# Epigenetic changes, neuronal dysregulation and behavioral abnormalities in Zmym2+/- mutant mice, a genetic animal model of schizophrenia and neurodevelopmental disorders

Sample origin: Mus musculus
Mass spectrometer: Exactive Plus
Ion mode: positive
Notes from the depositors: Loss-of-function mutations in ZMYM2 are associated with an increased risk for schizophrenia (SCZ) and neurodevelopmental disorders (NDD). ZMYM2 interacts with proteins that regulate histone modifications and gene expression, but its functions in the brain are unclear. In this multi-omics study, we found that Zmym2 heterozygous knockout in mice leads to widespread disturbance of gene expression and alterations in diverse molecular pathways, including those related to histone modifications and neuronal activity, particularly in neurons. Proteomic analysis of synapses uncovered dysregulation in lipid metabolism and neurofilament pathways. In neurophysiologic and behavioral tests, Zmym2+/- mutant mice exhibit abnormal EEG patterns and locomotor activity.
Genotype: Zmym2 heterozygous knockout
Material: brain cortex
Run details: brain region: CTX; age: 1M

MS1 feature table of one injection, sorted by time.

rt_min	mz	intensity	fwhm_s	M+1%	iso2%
8.74	862.535	6.6e5	2	49	-
8.74	915.544	3.0e5	2	-	-
8.75	770.061	2.7e5	1	145	-
8.75	794.057	4.6e5	2	-	-
8.75	781.054	3.7e5	1	-	-
8.75	818.527	3.6e5	1	-	-
8.75	812.596	2.7e5	1	-	-
8.75	783.067	6.4e5	1	-	-
8.77	242.537	3.7e5	4	-	-
8.79	241.583	3.4e5	4	-	-
8.79	769.545	5.2e5	2	-	-
8.80	739.583	6.7e5	5	-	-
8.80	242.530	6.6e5	5	-	-
8.80	674.511	4.4e5	6	-	-
8.82	812.599	4.0e5	3	-	-
8.83	792.549	3.7e5	2	-	-
8.83	538.539	2.2e5	3	-	-
8.84	313.274	4.4e5	4	-	-
8.85	744.079	4.2e5	3	-	-
8.85	716.562	2.6e5	3	-	-
8.85	245.375	2.5e5	3	-	-
8.85	558.510	3.1e5	3	-	-
8.85	331.285	2.7e5	5	-	-
8.85	343.296	2.7e5	3	-	-
8.86	654.332	2.6e5	3	-	-
8.86	237.075	2.1e5	3	-	-
8.86	706.574	3.8e5	2	-	-
8.86	385.280	3.4e5	2	-	-
8.86	743.543	3.2e5	3	-	-
8.87	607.508	3.0e5	3	-	-
8.88	753.551	4.8e5	3	-	-
8.88	730.618	3.1e5	2	-	-
8.88	773.527	4.2e5	2	-	-
8.90	759.072	4.5e5	3	-	-
8.91	773.079	7.0e5	5	-	-
8.92	816.576	5.0e5	2	-	-
8.92	745.591	4.4e5	3	-	-
8.92	624.628	7.0e5	4	-	-
8.93	220.171	3.7e5	6	-	-
8.94	765.601	7.1e5	5	-	-
